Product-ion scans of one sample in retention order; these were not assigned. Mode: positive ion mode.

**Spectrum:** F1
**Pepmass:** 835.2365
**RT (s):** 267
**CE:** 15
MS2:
222.0868 | 59.7
223.0819 | 56.2
268.9920 | 42.8
281.0544 | 82.8
326.9613 | 42.9
343.0154 | 59.9
355.0729 | 100.0
356.0692 | 86.1
357.0668 | 99.1
417.0322 | 53.3

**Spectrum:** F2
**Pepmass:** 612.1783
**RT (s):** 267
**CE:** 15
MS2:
147.0664 | 37.6
221.0815 | 36.2
222.0853 | 24.5
267.0014 | 61.8
268.9962 | 87.5
283.0458 | 33.3
355.0659 | 100.0
356.0670 | 63.6
357.0614 | 31.8
357.0696 | 30.9

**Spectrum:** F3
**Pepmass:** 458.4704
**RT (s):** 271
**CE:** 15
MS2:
145.0895 | 10.1
209.0112 | 12.2
212.2380 | 91.3
291.2272 | 11.6
330.1941 | 11.0
366.4036 | 100.0
366.4140 | 69.8
367.4148 | 11.3
458.4651 | 84.2
458.4734 | 77.7

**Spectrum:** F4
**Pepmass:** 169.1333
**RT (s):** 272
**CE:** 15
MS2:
103.8384 | 84.2
152.0595 | 100.0
152.0737 | 73.7
169.1331 | 79.0

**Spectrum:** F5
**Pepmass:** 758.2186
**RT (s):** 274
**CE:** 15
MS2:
147.0670 | 25.7
207.0327 | 16.7
221.0833 | 32.6
266.9959 | 14.5
281.0496 | 100.0
282.0506 | 30.0
283.0498 | 17.1
341.0161 | 50.7
355.0676 | 23.9
415.0351 | 12.6

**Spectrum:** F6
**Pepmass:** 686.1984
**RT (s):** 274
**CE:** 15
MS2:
147.0648 | 24.6
207.0332 | 63.9
223.0799 | 26.1
281.0542 | 37.6
341.0178 | 82.8
342.0191 | 66.7
343.0132 | 100.0
429.0854 | 42.3
430.0913 | 42.0
431.0851 | 46.3

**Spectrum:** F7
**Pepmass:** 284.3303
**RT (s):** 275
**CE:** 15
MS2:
135.0939 | 7.2
177.0141 | 4.6
178.9635 | 6.1
195.1130 | 4.3
204.9821 | 4.6
216.0995 | 4.6
252.9620 | 6.3
268.8487 | 5.3
278.2014 | 6.6
284.3307 | 100.0

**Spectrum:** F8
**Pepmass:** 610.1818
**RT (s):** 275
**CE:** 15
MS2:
147.0647 | 34.7
221.0854 | 38.5
221.0909 | 15.0
266.9992 | 81.8
268.0033 | 17.5
281.0500 | 69.1
355.0695 | 100.0
356.0722 | 29.1
357.0659 | 25.4
400.9859 | 17.4

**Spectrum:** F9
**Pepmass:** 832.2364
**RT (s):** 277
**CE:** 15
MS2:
147.0666 | 25.0
207.0307 | 21.0
221.0839 | 49.0
266.9973 | 18.8
281.0511 | 85.5
282.0521 | 31.3
341.0164 | 25.5
355.0688 | 100.0
356.0683 | 29.0
357.0678 | 22.4

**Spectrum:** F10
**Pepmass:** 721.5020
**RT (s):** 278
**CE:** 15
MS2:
112.8945 | 52.5
168.1398 | 49.1
220.8519 | 61.0
279.6909 | 50.8
292.1920 | 100.0
487.2034 | 91.5
515.3573 | 54.2
562.8665 | 94.9
564.1540 | 54.2
678.5054 | 66.1

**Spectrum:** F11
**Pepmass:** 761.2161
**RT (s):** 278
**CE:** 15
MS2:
147.0656 | 25.4
207.0357 | 33.0
221.0843 | 54.3
281.0503 | 100.0
282.0545 | 50.9
283.0419 | 20.6
283.0504 | 46.7
328.9636 | 24.2
341.0238 | 33.1
343.0146 | 46.7

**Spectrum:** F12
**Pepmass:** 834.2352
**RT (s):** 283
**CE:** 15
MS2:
207.0314 | 23.9
221.0834 | 64.5
267.0006 | 37.4
281.0500 | 90.1
283.0496 | 41.6
342.0150 | 30.0
355.0696 | 100.0
356.0648 | 25.2
356.0724 | 32.6
357.0659 | 66.6

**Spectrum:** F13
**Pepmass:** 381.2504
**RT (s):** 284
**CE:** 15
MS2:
131.0848 | 39.7
144.0786 | 49.1
170.0999 | 55.6
171.1200 | 50.8
183.1019 | 42.8
289.2276 | 66.7
301.0883 | 42.8
323.3281 | 44.4
348.2907 | 41.3
381.2536 | 100.0

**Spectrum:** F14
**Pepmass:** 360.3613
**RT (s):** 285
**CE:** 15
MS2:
117.0692 | 5.3
119.0854 | 8.1
219.8685 | 5.3
225.8433 | 4.1
254.2476 | 6.2
268.2977 | 64.2
268.3055 | 23.7
269.2950 | 4.2
269.3023 | 8.7
360.3617 | 100.0

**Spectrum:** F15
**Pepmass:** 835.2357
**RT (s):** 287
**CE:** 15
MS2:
221.0856 | 28.8
267.9948 | 29.0
281.0509 | 65.5
282.0504 | 26.9
342.0187 | 41.3
343.0143 | 28.3
355.0697 | 100.0
356.0706 | 72.5
357.0609 | 32.3
693.1130 | 32.0

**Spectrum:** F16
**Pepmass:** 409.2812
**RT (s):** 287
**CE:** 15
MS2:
180.8682 | 76.8
216.9633 | 67.5
238.2049 | 86.0
250.0666 | 58.1
272.9893 | 55.8
295.1227 | 100.0
327.0728 | 62.8
341.1733 | 69.8
376.1554 | 65.1
395.3181 | 58.1

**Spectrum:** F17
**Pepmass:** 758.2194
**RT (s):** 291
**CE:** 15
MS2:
147.0663 | 28.1
207.0321 | 19.4
221.0840 | 27.5
281.0514 | 100.0
282.0556 | 14.9
341.0174 | 43.1
342.0172 | 16.7
355.0692 | 16.1
429.0866 | 15.6
503.1064 | 13.3

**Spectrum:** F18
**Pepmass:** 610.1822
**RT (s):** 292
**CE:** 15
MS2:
147.0645 | 41.3
221.0851 | 100.0
266.9971 | 71.7
267.0024 | 56.2
268.0020 | 38.7
281.0533 | 77.0
355.0665 | 77.5
355.0755 | 53.0
356.0728 | 58.7
400.9812 | 35.7

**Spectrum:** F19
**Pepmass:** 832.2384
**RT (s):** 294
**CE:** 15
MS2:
147.0661 | 28.4
221.0840 | 48.0
266.9994 | 34.4
281.0512 | 68.4
282.0504 | 22.7
341.0157 | 28.9
355.0690 | 100.0
356.0752 | 18.3
357.0693 | 17.1
415.0343 | 19.0

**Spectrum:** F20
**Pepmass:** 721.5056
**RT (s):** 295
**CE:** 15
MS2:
170.1049 | 47.3
177.0631 | 58.0
237.1303 | 63.7
255.2365 | 50.9
354.3413 | 60.0
398.3533 | 49.1
606.4911 | 100.0
634.0923 | 81.8
651.5177 | 69.1
667.5662 | 83.7

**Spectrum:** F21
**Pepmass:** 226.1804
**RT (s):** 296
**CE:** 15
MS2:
104.0535 | 27.0
110.1208 | 24.5
120.0781 | 27.8
135.0811 | 100.0
139.0839 | 24.5
152.0688 | 50.6
170.0789 | 38.4
179.1581 | 24.5
183.0925 | 29.4
199.0855 | 32.7

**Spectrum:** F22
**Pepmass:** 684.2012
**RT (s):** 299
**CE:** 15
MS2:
147.0657 | 24.6
207.0317 | 34.6
221.0847 | 38.9
281.0531 | 18.1
341.0176 | 100.0
342.0196 | 43.4
355.0666 | 22.4
355.0729 | 22.8
429.0873 | 40.5
430.0902 | 28.3

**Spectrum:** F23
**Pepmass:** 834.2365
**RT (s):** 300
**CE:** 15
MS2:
207.0304 | 47.0
221.0795 | 40.3
221.0857 | 39.9
266.9968 | 53.0
281.0527 | 83.8
282.0516 | 73.6
355.0692 | 100.0
356.0681 | 87.7
357.0670 | 76.6
834.2432 | 28.6

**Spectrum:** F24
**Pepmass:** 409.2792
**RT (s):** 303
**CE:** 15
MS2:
120.0811 | 68.5
135.0931 | 51.4
135.1042 | 100.0
180.8747 | 42.9
197.1328 | 42.9
199.1140 | 67.1
283.1348 | 45.7
297.1987 | 42.9
328.0760 | 52.8
368.2055 | 44.3

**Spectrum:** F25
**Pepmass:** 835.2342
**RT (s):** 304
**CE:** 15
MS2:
221.0851 | 100.0
222.0838 | 37.5
267.0002 | 48.2
271.2660 | 70.7
281.0510 | 62.7
282.0462 | 50.4
343.0159 | 35.6
355.0715 | 62.0
356.0735 | 48.2
357.0669 | 51.9

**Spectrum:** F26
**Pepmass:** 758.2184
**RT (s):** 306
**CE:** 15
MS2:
147.0657 | 30.2
207.0330 | 16.7
221.0839 | 33.5
281.0499 | 100.0
281.0559 | 32.2
282.0511 | 33.0
326.9668 | 26.9
341.0168 | 56.5
355.0667 | 16.7
503.1021 | 19.7

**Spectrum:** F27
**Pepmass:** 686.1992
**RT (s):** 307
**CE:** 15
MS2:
221.0852 | 92.3
267.0024 | 60.5
341.0158 | 100.0
341.0232 | 67.6
342.0159 | 91.8
343.0163 | 89.5
356.0741 | 47.2
357.0675 | 55.5
430.0937 | 57.6
431.0840 | 68.2

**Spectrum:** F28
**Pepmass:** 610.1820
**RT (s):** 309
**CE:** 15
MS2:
147.0672 | 22.2
221.0838 | 46.1
266.9985 | 57.6
267.9981 | 19.5
281.0501 | 45.3
282.0483 | 11.3
355.0688 | 100.0
356.0686 | 28.1
357.0639 | 12.7
400.9821 | 24.2

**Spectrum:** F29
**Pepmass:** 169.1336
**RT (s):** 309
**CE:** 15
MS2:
109.0751 | 35.9
111.0559 | 100.0
112.0403 | 52.0
136.0729 | 86.0
169.1317 | 28.0

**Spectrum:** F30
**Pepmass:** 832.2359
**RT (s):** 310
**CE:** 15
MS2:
207.0309 | 17.4
221.0835 | 45.5
266.9945 | 20.3
267.0029 | 16.4
281.0516 | 77.9
282.0513 | 21.2
341.0179 | 28.6
355.0688 | 100.0
356.0728 | 30.7
415.0352 | 19.4

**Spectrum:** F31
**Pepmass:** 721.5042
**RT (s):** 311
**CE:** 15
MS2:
114.8925 | 40.5
148.0869 | 49.4
171.0116 | 54.4
334.0465 | 51.9
393.1947 | 67.1
518.8077 | 45.6
663.4418 | 40.5
699.9667 | 91.2
700.3936 | 51.9
721.4937 | 100.0

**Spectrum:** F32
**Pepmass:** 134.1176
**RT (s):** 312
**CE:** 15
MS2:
115.0515 | 22.8
134.1190 | 100.0

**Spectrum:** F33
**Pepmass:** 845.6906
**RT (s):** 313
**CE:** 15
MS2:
178.8755 | 47.7
473.8766 | 29.1
550.8003 | 47.7
575.4988 | 65.1
599.5074 | 37.2
640.5435 | 38.4
759.2109 | 31.4
768.6761 | 54.7
788.6486 | 30.3
845.6841 | 100.0

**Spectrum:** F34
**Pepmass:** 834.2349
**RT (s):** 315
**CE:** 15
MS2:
147.0655 | 16.3
221.0850 | 46.8
266.9983 | 28.0
281.0514 | 45.3
282.0507 | 28.6
283.0475 | 21.5
342.0193 | 16.5
355.0688 | 100.0
356.0688 | 41.9
357.0679 | 41.5

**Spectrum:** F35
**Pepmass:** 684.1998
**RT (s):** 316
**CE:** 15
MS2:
147.0657 | 31.8
207.0310 | 29.2
221.0836 | 46.8
281.0505 | 21.2
341.0172 | 100.0
342.0184 | 17.3
343.0131 | 23.4
355.0697 | 33.5
429.0880 | 48.5
430.0860 | 18.0

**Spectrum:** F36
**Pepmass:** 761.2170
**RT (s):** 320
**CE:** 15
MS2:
207.0345 | 37.9
281.0519 | 100.0
282.0530 | 68.5
283.0421 | 26.0
283.0512 | 22.2
341.0168 | 34.9
342.0179 | 49.4
343.0205 | 36.7
355.0713 | 36.0
506.1026 | 22.5

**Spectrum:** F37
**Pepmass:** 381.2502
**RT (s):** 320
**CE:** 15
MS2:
107.0848 | 26.0
115.0405 | 21.9
137.1314 | 29.4
161.1346 | 26.9
170.0953 | 23.5
212.1025 | 33.2
212.1082 | 32.3
240.2283 | 100.0
309.2278 | 24.4
325.9783 | 26.0

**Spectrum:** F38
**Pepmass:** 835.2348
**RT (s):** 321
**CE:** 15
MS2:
221.0855 | 51.9
222.0859 | 31.6
268.0027 | 30.8
281.0512 | 78.5
283.0534 | 30.2
343.0132 | 31.9
355.0695 | 52.4
356.0698 | 42.8
357.0584 | 33.3
357.0679 | 100.0

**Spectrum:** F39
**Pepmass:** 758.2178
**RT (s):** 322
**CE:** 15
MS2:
147.0663 | 25.3
207.0313 | 20.5
221.0843 | 29.4
266.9977 | 15.8
281.0512 | 100.0
282.0518 | 21.7
326.9651 | 13.0
341.0162 | 44.9
342.0164 | 14.7
355.0689 | 20.4

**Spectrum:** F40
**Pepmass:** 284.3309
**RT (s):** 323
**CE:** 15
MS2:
190.1447 | 4.6
206.9972 | 4.2
212.0957 | 2.8
214.1067 | 2.8
225.9898 | 3.6
228.9462 | 3.2
240.2323 | 5.3
251.0947 | 2.8
268.1901 | 3.3
284.3305 | 100.0

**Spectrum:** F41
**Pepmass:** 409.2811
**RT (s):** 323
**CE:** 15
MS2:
135.1153 | 63.9
165.0734 | 57.4
204.8632 | 42.6
213.1634 | 54.1
214.0833 | 49.2
227.1280 | 57.4
268.2578 | 54.1
270.0596 | 68.8
289.1214 | 100.0
396.2009 | 49.2

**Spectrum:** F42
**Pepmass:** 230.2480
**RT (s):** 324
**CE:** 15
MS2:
106.0645 | 50.0
123.0243 | 100.0
127.0359 | 82.5
127.0498 | 52.5
157.0691 | 62.5
162.0907 | 57.5
176.1018 | 52.5
200.1052 | 60.0
200.8391 | 75.0
214.1023 | 57.5

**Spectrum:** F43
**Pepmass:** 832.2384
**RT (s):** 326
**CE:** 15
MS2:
207.0329 | 19.3
221.0818 | 28.2
221.0876 | 19.2
266.9989 | 28.0
281.0473 | 27.7
281.0532 | 32.8
282.0507 | 17.0
355.0687 | 100.0
356.0709 | 26.1
357.0682 | 16.4

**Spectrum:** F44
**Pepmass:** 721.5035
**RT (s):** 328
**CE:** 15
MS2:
162.1154 | 95.5
221.1691 | 100.0
257.2270 | 75.0
418.3743 | 88.6
469.1262 | 68.2
493.0941 | 79.5
592.5404 | 68.2
619.1877 | 79.5
709.9053 | 93.2
711.4377 | 68.2

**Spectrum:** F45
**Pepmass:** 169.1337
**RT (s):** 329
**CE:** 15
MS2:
110.0858 | 75.9
123.0591 | 68.9
124.1434 | 75.9
151.0517 | 82.8
153.1387 | 100.0
156.0972 | 79.3
169.1355 | 51.7

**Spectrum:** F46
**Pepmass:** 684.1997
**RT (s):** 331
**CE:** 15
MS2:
147.0659 | 16.6
207.0305 | 19.0
221.0857 | 25.0
266.9979 | 36.0
281.0496 | 18.7
341.0176 | 100.0
342.0151 | 17.1
355.0678 | 34.2
429.0868 | 33.8
430.0892 | 17.0

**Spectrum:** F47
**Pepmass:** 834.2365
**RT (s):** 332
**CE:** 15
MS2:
221.0835 | 46.0
267.0011 | 28.3
281.0492 | 71.4
282.0515 | 48.9
283.0484 | 27.2
341.0181 | 27.4
355.0693 | 100.0
356.0659 | 33.4
356.0747 | 18.7
357.0648 | 24.6

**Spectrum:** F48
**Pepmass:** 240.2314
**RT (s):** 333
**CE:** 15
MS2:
132.0780 | 46.3
137.1517 | 48.1
163.0901 | 100.0
172.0964 | 51.9
172.1107 | 50.0
180.1709 | 55.6
183.0751 | 70.4
206.0998 | 55.6
214.1957 | 46.3
240.2278 | 68.5

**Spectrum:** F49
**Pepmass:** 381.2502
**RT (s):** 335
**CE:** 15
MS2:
144.1905 | 36.3
160.9022 | 36.3
207.8973 | 52.0
227.1813 | 38.2
240.2338 | 100.0
290.2210 | 45.1
315.1305 | 24.5
323.2436 | 52.0
324.3303 | 71.6
345.2994 | 24.5

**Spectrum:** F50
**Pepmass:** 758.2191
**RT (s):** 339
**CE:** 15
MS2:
147.0651 | 28.5
207.0322 | 21.0
221.0822 | 22.0
281.0512 | 100.0
282.0487 | 18.7
283.0486 | 26.4
326.9646 | 17.3
341.0160 | 44.9
355.0708 | 14.8
415.0367 | 13.1

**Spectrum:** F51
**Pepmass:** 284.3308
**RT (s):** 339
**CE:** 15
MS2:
157.0600 | 3.1
174.1102 | 3.2
191.1826 | 3.2
206.0914 | 2.9
222.9269 | 3.0
235.1989 | 3.4
251.9612 | 3.2
252.1104 | 4.6
277.0992 | 3.2
284.3305 | 100.0

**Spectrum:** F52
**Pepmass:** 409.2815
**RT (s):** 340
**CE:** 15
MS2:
105.0714 | 55.0
109.1013 | 66.7
228.0935 | 45.0
252.1486 | 55.0
263.8659 | 90.0
296.2937 | 55.0
311.7964 | 50.0
330.7863 | 53.3
394.2117 | 60.0
409.2812 | 100.0

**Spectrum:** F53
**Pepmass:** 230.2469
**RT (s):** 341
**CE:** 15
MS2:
123.0233 | 65.0
132.1047 | 54.5
143.0783 | 52.4
152.0457 | 73.4
159.1217 | 94.4
174.0918 | 60.8
194.9579 | 60.8
214.0536 | 65.0
219.0911 | 79.7
230.2436 | 100.0

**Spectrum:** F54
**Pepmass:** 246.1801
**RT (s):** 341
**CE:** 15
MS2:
117.1017 | 100.0
117.1061 | 64.6
120.0826 | 94.3
121.0676 | 50.0
155.1112 | 42.4
160.0909 | 61.5
189.1629 | 53.9
203.1361 | 67.4
230.1550 | 46.2
231.1459 | 46.2

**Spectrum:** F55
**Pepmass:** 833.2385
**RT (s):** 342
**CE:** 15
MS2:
147.0656 | 33.3
207.0328 | 16.1
221.0843 | 50.2
281.0523 | 68.8
282.0467 | 16.1
341.0165 | 30.0
355.0701 | 100.0
356.0693 | 48.3
357.0677 | 16.4
429.0840 | 18.8

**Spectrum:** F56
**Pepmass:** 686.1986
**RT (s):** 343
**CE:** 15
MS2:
147.0641 | 50.5
341.0112 | 57.7
341.0218 | 44.3
342.0195 | 91.0
343.0161 | 100.0
355.0681 | 51.2
356.0711 | 41.4
429.0885 | 39.8
430.0912 | 51.8
431.0891 | 42.3

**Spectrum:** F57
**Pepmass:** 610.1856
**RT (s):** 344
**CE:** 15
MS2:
147.0644 | 19.7
207.0328 | 13.5
221.0850 | 55.9
267.0010 | 56.2
267.9973 | 21.9
281.0482 | 29.1
282.0462 | 13.8
326.9623 | 15.8
355.0692 | 100.0
400.9818 | 30.7

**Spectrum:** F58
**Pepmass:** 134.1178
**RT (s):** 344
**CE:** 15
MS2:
121.0484 | 100.0
122.0836 | 68.2

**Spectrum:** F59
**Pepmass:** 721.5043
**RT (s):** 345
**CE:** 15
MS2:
109.1055 | 30.1
137.1166 | 28.3
220.0820 | 36.3
339.3250 | 25.7
596.3221 | 25.7
626.9565 | 34.5
652.0014 | 35.4
687.6620 | 34.5
702.6147 | 26.6
721.4960 | 100.0

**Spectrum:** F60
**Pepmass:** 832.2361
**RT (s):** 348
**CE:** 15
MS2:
147.0660 | 20.6
221.0828 | 62.9
266.9982 | 32.3
281.0501 | 81.2
282.0507 | 15.3
326.9641 | 15.8
341.0129 | 14.9
341.0218 | 25.3
355.0697 | 100.0
356.0678 | 41.1

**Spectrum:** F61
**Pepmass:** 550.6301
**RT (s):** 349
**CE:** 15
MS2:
207.0743 | 3.1
247.0762 | 4.1
265.0855 | 6.8
291.0665 | 2.6
292.0610 | 2.0
406.2209 | 2.2
497.2010 | 2.9
509.2823 | 2.9
534.3669 | 4.4
550.6268 | 100.0

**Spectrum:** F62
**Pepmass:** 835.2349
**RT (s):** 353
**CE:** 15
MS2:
207.0322 | 59.5
221.0828 | 71.1
267.0003 | 61.7
281.0495 | 64.4
282.0521 | 67.0
283.0475 | 88.6
343.0158 | 67.6
355.0718 | 66.7
356.0730 | 71.3
357.0627 | 100.0

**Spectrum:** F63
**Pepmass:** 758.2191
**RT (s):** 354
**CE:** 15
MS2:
147.0657 | 47.2
207.0317 | 19.7
221.0851 | 32.2
266.9976 | 16.7
281.0502 | 100.0
282.0502 | 26.2
283.0475 | 18.7
341.0169 | 45.5
355.0692 | 29.6
429.0869 | 15.1

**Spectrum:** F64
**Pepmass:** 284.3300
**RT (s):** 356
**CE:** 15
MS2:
112.9969 | 3.0
141.0499 | 3.2
224.8049 | 5.7
227.1246 | 3.7
240.2309 | 6.3
248.9817 | 3.0
253.9596 | 3.8
267.1601 | 4.8
270.1575 | 4.1
284.3299 | 100.0

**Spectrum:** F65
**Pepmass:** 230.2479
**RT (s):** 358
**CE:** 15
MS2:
123.0910 | 78.7
144.0829 | 59.6
164.0831 | 72.4
174.1246 | 83.2
177.1305 | 100.0
186.1144 | 53.2
189.1123 | 48.9
201.0439 | 76.6
204.0887 | 76.6
218.1087 | 44.3

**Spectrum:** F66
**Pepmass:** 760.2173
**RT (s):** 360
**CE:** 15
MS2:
147.0648 | 31.8
221.0842 | 34.2
268.0031 | 13.3
281.0509 | 100.0
282.0504 | 31.1
283.0472 | 25.8
341.0150 | 23.8
342.0170 | 14.1
343.0151 | 20.7
355.0678 | 14.7

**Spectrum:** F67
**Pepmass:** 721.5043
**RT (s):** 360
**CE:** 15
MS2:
151.8197 | 69.0
289.1682 | 57.1
440.2385 | 61.9
446.8797 | 100.0
504.1317 | 97.6
525.5942 | 80.9
546.3984 | 59.5
551.0557 | 66.7
551.3751 | 59.5
714.9415 | 76.2

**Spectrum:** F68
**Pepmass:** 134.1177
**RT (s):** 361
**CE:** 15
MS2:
111.1879 | 38.5
134.1187 | 100.0

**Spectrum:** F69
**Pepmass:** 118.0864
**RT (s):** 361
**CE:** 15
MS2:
118.0873 | 100.0

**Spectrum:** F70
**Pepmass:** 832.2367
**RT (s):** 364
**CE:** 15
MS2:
207.0296 | 22.4
221.0819 | 34.3
221.0883 | 17.8
266.9992 | 28.1
281.0502 | 92.8
282.0513 | 32.3
341.0157 | 22.3
355.0705 | 100.0
356.0717 | 34.0
357.0643 | 18.3

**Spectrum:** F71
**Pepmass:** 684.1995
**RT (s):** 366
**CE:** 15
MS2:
147.0649 | 21.1
207.0317 | 34.5
221.0850 | 19.3
266.9996 | 33.3
281.0513 | 22.9
341.0161 | 100.0
342.0194 | 18.7
355.0698 | 19.3
429.0851 | 31.6
430.0827 | 17.6

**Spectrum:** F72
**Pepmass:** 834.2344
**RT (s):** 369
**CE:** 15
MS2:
221.0852 | 58.9
222.0887 | 23.1
266.9986 | 28.8
281.0499 | 54.0
282.0514 | 25.5
283.0558 | 24.1
326.9649 | 23.1
355.0701 | 100.0
356.0665 | 18.0
357.0691 | 19.2

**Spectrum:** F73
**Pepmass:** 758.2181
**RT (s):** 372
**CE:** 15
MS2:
147.0654 | 12.4
156.0299 | 19.0
207.0312 | 15.2
221.0841 | 25.2
281.0504 | 100.0
282.0518 | 23.4
283.0494 | 12.5
341.0170 | 48.2
355.0697 | 17.4
415.0365 | 15.7

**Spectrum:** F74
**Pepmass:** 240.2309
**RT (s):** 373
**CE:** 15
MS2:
111.0445 | 78.0
112.1135 | 100.0
122.0650 | 78.0
123.0911 | 66.9
129.1406 | 96.6
136.1094 | 73.5
150.0900 | 85.4
196.9541 | 74.3
199.9758 | 70.6
208.1131 | 70.6

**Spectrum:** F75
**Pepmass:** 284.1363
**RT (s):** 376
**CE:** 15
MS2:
172.1565 | 51.5
190.1396 | 49.5
197.9011 | 43.3
208.7774 | 100.0
213.7492 | 41.2
233.8461 | 38.1
240.2318 | 38.1
252.7787 | 52.6
268.3040 | 48.4
270.1678 | 60.8

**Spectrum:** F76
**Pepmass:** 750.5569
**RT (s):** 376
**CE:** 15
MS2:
222.1106 | 2.9
252.9902 | 1.7
257.0482 | 2.0
259.0991 | 1.7
458.1858 | 2.5
666.1942 | 1.7
668.4911 | 1.9
675.1490 | 1.8
723.6340 | 1.9
750.5605 | 100.0

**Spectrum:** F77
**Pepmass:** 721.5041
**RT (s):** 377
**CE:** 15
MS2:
112.8973 | 76.0
217.0380 | 100.0
270.2463 | 66.0
323.2573 | 62.0
362.2467 | 74.0
394.8230 | 52.0
437.4460 | 66.0
439.2391 | 52.0
549.6938 | 60.0
681.4819 | 66.0

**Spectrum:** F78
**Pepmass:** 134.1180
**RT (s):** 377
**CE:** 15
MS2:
119.0608 | 100.0
128.5742 | 62.5

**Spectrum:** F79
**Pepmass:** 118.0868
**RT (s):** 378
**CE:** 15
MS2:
118.0887 | 100.0

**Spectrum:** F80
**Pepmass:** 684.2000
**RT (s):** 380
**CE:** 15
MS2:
207.0330 | 35.6
221.0853 | 55.4
266.9952 | 25.9
281.0515 | 27.9
341.0166 | 100.0
342.0158 | 38.4
343.0196 | 26.9
355.0695 | 44.0
356.0698 | 25.0
429.0882 | 56.7

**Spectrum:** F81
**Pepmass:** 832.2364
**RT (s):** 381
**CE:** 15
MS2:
147.0645 | 28.4
207.0318 | 20.0
221.0831 | 37.6
266.9982 | 38.8
281.0510 | 82.8
326.9645 | 21.1
341.0144 | 20.9
355.0691 | 100.0
356.0702 | 20.7
357.0720 | 21.6

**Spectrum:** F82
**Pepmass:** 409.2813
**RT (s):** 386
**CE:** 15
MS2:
173.0769 | 47.6
173.1016 | 66.7
193.0345 | 60.3
220.9163 | 61.9
230.7544 | 47.6
240.2365 | 42.8
268.2645 | 100.0
306.1658 | 63.5
317.7314 | 55.6
348.1317 | 49.2

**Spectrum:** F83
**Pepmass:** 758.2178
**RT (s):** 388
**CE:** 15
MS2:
147.0656 | 25.8
207.0304 | 23.0
221.0845 | 37.0
281.0519 | 100.0
282.0503 | 27.4
326.9660 | 24.3
341.0165 | 46.6
342.0183 | 13.2
415.0345 | 13.6
744.4591 | 15.6

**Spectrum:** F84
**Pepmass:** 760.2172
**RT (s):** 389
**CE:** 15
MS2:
147.0656 | 23.1
149.0634 | 11.7
207.0343 | 18.0
221.0815 | 20.4
281.0503 | 100.0
282.0519 | 55.9
283.0489 | 26.2
341.0156 | 31.0
342.0148 | 26.6
355.0699 | 12.4

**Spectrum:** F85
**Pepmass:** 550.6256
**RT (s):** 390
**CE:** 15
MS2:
265.0846 | 7.2
291.0645 | 14.1
298.3369 | 4.9
298.3470 | 18.2
299.3578 | 6.1
449.9902 | 43.2
509.2872 | 7.7
534.2758 | 9.8
535.2733 | 7.8
550.6255 | 100.0

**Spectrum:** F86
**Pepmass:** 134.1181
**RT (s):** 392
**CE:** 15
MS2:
108.0671 | 24.8
110.0371 | 17.1
122.0845 | 17.1
123.0647 | 18.1
132.0538 | 14.3
134.1167 | 100.0

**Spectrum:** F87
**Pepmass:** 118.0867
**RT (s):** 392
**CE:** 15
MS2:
102.0931 | 100.0

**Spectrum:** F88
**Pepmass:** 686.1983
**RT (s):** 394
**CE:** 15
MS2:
221.0854 | 75.0
281.0534 | 85.8
341.0121 | 52.8
341.0213 | 47.0
342.0186 | 78.0
343.0146 | 100.0
356.0677 | 40.1
429.0885 | 53.1
430.0891 | 49.4
686.1990 | 48.0

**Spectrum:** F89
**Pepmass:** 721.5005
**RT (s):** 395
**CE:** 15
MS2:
160.8996 | 66.7
176.8779 | 100.0
183.1180 | 47.6
277.1549 | 40.5
309.9575 | 39.3
392.1576 | 40.5
573.9392 | 35.7
627.1322 | 36.9
663.6800 | 36.9
704.3232 | 46.4

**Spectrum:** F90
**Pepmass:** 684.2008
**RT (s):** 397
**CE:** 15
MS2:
207.0327 | 38.8
221.0825 | 41.0
267.0030 | 16.3
281.0526 | 26.3
341.0166 | 100.0
342.0183 | 29.6
343.0154 | 23.7
355.0703 | 46.2
429.0886 | 49.1
430.0845 | 31.8

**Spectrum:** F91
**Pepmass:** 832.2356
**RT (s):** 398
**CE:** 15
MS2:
147.0657 | 36.3
221.0857 | 62.1
266.9958 | 28.0
281.0516 | 74.9
282.0513 | 26.1
341.0179 | 38.6
355.0711 | 100.0
356.0724 | 26.1
528.6215 | 37.4
832.2414 | 18.7

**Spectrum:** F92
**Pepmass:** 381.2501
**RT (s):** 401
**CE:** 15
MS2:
142.0762 | 26.3
163.0608 | 100.0
179.9380 | 32.6
227.2381 | 27.4
240.2318 | 70.5
305.2744 | 56.8
324.3270 | 43.2
324.9914 | 37.0
342.0137 | 38.9
366.8544 | 30.5

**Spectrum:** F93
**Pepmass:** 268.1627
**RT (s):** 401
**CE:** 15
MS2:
137.0957 | 81.0
149.1319 | 83.1
151.0148 | 56.7
158.1116 | 58.7
192.1600 | 54.7
198.1314 | 56.7
201.0361 | 68.8
211.9939 | 70.9
213.1264 | 100.0
213.1346 | 53.0

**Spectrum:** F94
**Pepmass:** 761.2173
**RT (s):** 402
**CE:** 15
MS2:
207.0314 | 46.4
266.9986 | 41.5
269.0004 | 27.1
281.0509 | 100.0
282.0545 | 66.3
283.0499 | 89.6
284.0488 | 39.2
344.0156 | 30.3
417.0301 | 42.2
429.0855 | 26.5

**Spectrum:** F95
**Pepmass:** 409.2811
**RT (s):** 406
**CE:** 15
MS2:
123.0560 | 36.3
127.0999 | 35.2
153.0720 | 37.4
186.1588 | 38.5
268.2647 | 100.0
316.3592 | 50.5
332.1136 | 48.3
336.6892 | 35.2
351.2861 | 40.6
409.2762 | 53.9

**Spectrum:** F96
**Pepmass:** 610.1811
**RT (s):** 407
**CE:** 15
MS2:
221.0842 | 25.8
265.0171 | 18.4
267.0025 | 46.9
268.9970 | 20.9
281.0471 | 16.4
355.0705 | 100.0
356.0682 | 16.9
400.9838 | 23.7
587.9028 | 28.1
610.1752 | 17.6

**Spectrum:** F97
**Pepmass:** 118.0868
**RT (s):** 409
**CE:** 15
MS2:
118.0857 | 100.0

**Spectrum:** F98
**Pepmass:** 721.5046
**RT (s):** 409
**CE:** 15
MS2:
314.7884 | 53.6
318.8792 | 50.0
334.0378 | 50.0
443.8799 | 64.3
459.6878 | 50.0
466.3848 | 50.0
566.8730 | 55.4
610.2911 | 66.1
696.1596 | 100.0
721.4979 | 89.3

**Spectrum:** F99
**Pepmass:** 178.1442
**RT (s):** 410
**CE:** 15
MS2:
109.0774 | 55.3
118.0673 | 52.6
120.0825 | 68.4
120.9811 | 54.2
125.0942 | 50.0
148.0778 | 73.3
149.0890 | 100.0
151.1229 | 81.6
160.1120 | 81.6
165.1398 | 97.4

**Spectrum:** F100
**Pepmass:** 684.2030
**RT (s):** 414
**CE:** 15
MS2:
147.0679 | 26.3
207.0300 | 24.1
221.0845 | 28.2
266.9997 | 44.8
281.0506 | 20.2
341.0168 | 100.0
342.0167 | 36.9
355.0686 | 46.0
429.0837 | 25.6
430.0849 | 30.1

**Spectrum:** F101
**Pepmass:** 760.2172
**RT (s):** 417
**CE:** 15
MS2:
221.0817 | 45.7
281.0469 | 68.8
281.0543 | 72.9
282.0533 | 100.0
283.0494 | 72.9
326.9641 | 50.8
328.9648 | 30.5
341.0187 | 67.8
342.0186 | 54.1
343.0107 | 38.5

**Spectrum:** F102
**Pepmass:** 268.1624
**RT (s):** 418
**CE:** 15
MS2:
118.1397 | 61.7
144.1362 | 83.0
168.1795 | 63.8
177.0551 | 66.0
177.1649 | 100.0
179.1175 | 68.1
180.0817 | 66.0
205.1716 | 93.6
209.9080 | 68.1
224.9135 | 72.4

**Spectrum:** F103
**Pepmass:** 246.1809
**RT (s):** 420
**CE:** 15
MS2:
100.0764 | 51.2
117.1022 | 100.0
118.0853 | 7.1
118.1043 | 11.8
118.1088 | 3.3
128.0714 | 4.2
142.0861 | 3.5
169.0968 | 3.8
170.0800 | 3.8
246.1819 | 26.2

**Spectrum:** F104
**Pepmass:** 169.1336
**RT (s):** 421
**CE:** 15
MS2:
100.0893 | 72.6
107.3609 | 40.0
109.7652 | 47.5
137.0853 | 72.6
169.1360 | 100.0

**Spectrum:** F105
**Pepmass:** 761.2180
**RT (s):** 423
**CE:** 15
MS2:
147.0663 | 43.5
209.0285 | 22.1
221.0862 | 38.4
281.0498 | 60.8
282.0511 | 69.1
283.0477 | 100.0
341.0157 | 49.3
342.0161 | 27.7
343.0160 | 42.6
355.0688 | 24.2

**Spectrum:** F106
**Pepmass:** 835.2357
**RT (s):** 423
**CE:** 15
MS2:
207.0356 | 28.4
221.0838 | 81.3
266.9992 | 43.4
268.9984 | 39.7
281.0535 | 44.0
282.0529 | 40.8
283.0489 | 51.9
355.0685 | 93.0
356.0729 | 53.6
357.0677 | 100.0

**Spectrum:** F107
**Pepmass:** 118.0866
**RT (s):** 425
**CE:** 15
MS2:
118.0863 | 100.0

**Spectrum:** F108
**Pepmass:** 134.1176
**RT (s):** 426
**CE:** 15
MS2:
109.0520 | 64.0
117.0518 | 100.0
134.1182 | 50.5

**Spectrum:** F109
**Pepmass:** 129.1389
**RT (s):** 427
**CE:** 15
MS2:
112.1111 | 7.2
120.5355 | 100.0
120.5995 | 6.5

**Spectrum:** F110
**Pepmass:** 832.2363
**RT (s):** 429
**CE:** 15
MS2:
147.0665 | 18.0
221.0850 | 56.9
266.9989 | 30.5
281.0504 | 73.8
282.0522 | 17.5
326.9680 | 14.3
341.0167 | 34.3
355.0691 | 100.0
356.0678 | 24.7
357.0660 | 18.5

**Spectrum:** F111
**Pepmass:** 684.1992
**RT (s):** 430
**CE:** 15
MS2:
147.0665 | 35.9
207.0323 | 85.3
221.0822 | 43.0
266.9991 | 43.1
281.0511 | 26.0
324.9850 | 30.4
341.0161 | 100.0
342.0126 | 36.9
355.0666 | 54.3
429.0876 | 85.5

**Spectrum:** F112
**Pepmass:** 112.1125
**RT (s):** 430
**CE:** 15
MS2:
112.1125 | 100.0

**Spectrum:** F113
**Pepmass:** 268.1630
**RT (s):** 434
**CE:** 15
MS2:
100.0730 | 24.3
100.0771 | 32.5
160.0772 | 24.4
172.0697 | 32.6
183.9366 | 100.0
186.0650 | 33.3
196.1454 | 23.0
218.1221 | 26.7
229.1880 | 23.0
252.9461 | 27.4

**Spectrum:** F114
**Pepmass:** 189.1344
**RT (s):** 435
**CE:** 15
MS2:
110.0714 | 59.3
112.0881 | 57.4
116.0707 | 100.0
123.0136 | 61.1
148.0858 | 51.9
148.1124 | 72.2
149.1044 | 57.4
150.0540 | 50.0
163.0970 | 51.7
176.1077 | 70.4

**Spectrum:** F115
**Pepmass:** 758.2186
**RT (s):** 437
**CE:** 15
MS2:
147.0660 | 28.1
207.0326 | 21.4
221.0849 | 23.8
281.0510 | 100.0
282.0508 | 16.8
341.0172 | 38.9
355.0679 | 17.9
415.0346 | 13.5
429.0842 | 12.3
503.1064 | 10.3

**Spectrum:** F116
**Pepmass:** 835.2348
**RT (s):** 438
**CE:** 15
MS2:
207.0332 | 37.0
221.0807 | 32.4
267.0009 | 41.8
281.0522 | 52.6
282.0514 | 29.8
283.0488 | 54.9
355.0673 | 100.0
356.0707 | 49.1
357.0651 | 45.9
357.0730 | 43.1

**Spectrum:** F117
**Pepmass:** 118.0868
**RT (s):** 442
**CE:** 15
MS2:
118.0839 | 38.9
118.1739 | 100.0

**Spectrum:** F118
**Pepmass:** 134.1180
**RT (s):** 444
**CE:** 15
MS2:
119.0357 | 100.0
123.0679 | 26.1
134.1167 | 75.4

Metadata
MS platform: Waters SYNAPT G2-S
